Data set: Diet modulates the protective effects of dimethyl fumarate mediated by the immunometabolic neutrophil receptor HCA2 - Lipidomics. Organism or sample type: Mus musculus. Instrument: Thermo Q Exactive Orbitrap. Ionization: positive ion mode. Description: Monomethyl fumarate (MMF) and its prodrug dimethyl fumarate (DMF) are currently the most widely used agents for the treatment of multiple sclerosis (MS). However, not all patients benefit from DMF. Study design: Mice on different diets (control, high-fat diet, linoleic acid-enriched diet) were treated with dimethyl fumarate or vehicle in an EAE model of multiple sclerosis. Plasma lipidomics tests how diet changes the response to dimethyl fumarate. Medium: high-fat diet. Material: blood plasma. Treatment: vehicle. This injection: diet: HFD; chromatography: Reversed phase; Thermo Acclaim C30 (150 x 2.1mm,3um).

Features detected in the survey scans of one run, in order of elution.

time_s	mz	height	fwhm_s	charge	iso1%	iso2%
859	806.6428	3.2e5	20	-	-	-
859	876.2634	2.7e5	7	-	-	-
859	796.6682	2.3e5	8	-	-	-
859	797.6727	2.1e5	8	-	-	-
859	616.6026	2.0e5	10	-	-	-
859	712.4890	1.9e5	78	1	51	-
861	828.6925	1.0e6	14	-	-	-
861	666.6393	9.7e5	14	1	44	-
861	803.6654	5.3e5	10	1	66	-
861	900.6833	4.6e5	18	1	67	-
861	1181.8253	3.2e5	11	1	75	-
861	1203.8066	2.9e5	11	1	61	-
861	648.6277	2.6e5	14	-	-	-
861	690.5079	2.4e5	90	1	47	-
861	936.7048	2.1e5	8	-	-	-
861	1177.7820	2.0e5	13	1	91	-
864	822.6358	1.0e7	19	1	52	-
864	641.5865	3.4e6	22	1	45	14
864	826.5711	1.6e6	24	1	47	-
864	844.6182	1.0e6	23	1	52	-
864	894.5564	6.8e5	14	1	41	-
864	1099.9018	4.0e5	14	1	87	-
864	744.5907	3.9e5	14	1	66	-
864	912.6056	3.5e5	13	-	-	-
864	338.3415	1.7e5	48	-	-	-
867	782.6050	1.1e7	14	1	52	13
867	569.4323	9.3e6	16	1	40	9
867	531.4770	8.4e6	12	1	41	9
867	1078.9736	8.2e6	12	1	81	33
867	1083.9289	4.9e6	14	1	71	31
867	576.5346	1.7e6	22	1	34	8
867	663.4528	9.9e5	30	1	41	16
867	535.4719	8.5e5	14	1	44	-
867	492.4411	7.5e5	12	1	38	-
867	479.4091	6.7e5	12	1	24	-
867	832.6206	5.1e5	14	1	42	-
867	962.5435	4.0e5	14	1	46	-
867	704.5579	3.9e5	14	-	-	-
867	1121.9635	3.5e5	12	-	-	-
867	401.3407	3.3e5	12	-	-	-
867	1030.5306	3.1e5	12	-	-	-
867	792.5912	2.9e5	12	-	-	-
867	962.7194	2.8e5	14	1	74	-
867	383.3302	2.1e5	22	-	-	-
870	591.4947	2.1e6	14	1	48	-
870	889.6393	1.1e6	18	1	54	12
870	770.6030	7.9e5	31	-	-	-
870	685.5505	5.6e5	73	1	47	-
870	957.6311	3.8e5	32	1	58	-
870	906.6270	3.4e5	18	-	-	-
870	756.5898	3.4e5	17	1	46	-
870	590.5866	2.6e5	15	-	-	-
870	1093.6017	2.4e5	19	-	-	-
870	607.3902	2.1e5	23	-	-	-
870	590.5517	1.7e5	14	-	-	-
873	577.5183	9.6e6	15	1	41	8
873	986.7206	7.5e6	12	1	67	23
873	748.6211	7.1e6	28	1	45	11
873	612.5561	5.5e6	15	1	41	8
873	821.6500	4.4e6	21	-	-	-
873	730.5743	2.5e6	15	1	49	-
873	1147.9815	2.1e6	12	1	82	-
873	640.6233	1.9e6	12	1	43	-
873	792.6321	1.5e6	18	1	42	-
873	752.6394	8.0e5	15	1	43	-
873	1008.7027	6.9e5	12	1	73	-
873	627.5337	6.9e5	12	-	-	-
873	313.2730	6.8e5	9	-	-	-
873	770.6491	6.5e5	12	1	48	-
873	622.6117	5.2e5	12	-	-	-
873	752.5574	4.6e5	15	1	51	-
873	1030.6832	4.1e5	15	-	-	-
873	1025.6135	3.2e5	15	1	43	-
873	774.5408	3.1e5	15	1	63	-
873	864.6070	2.4e5	21	1	76	-
876	806.6052	1.0e7	15	1	52	14
876	667.5267	5.2e6	15	1	46	11
876	828.5872	2.0e6	12	1	49	-
876	1212.0343	1.8e6	12	1	78	-
876	662.5715	1.7e6	12	1	43	-
876	665.5864	1.3e6	15	1	45	-
876	850.5711	1.3e6	12	1	51	-
876	633.4852	8.2e5	12	-	-	-
876	972.7342	6.6e5	11	-	-	-
876	918.5574	4.8e5	12	-	-	-
876	994.7152	4.7e5	12	1	54	-
876	854.6610	4.7e5	20	1	58	-
876	693.5431	4.0e5	20	1	47	-
876	838.5913	3.5e5	15	1	44	-
876	834.6414	2.0e5	23	-	-	-
876	860.5753	1.7e5	12	-	-	-
879	638.5719	1.1e7	11	1	44	12
879	1264.0653	5.0e6	9	-	-	-
879	1239.0535	3.5e6	11	-	-	-
879	659.5007	2.1e6	11	1	36	-
879	339.2888	1.9e6	15	1	24	-
879	719.5581	1.5e6	11	-	-	-
879	621.5449	5.7e5	11	-	-	-
879	714.6026	4.8e5	11	-	-	-
879	940.6367	2.3e5	11	-	-	-
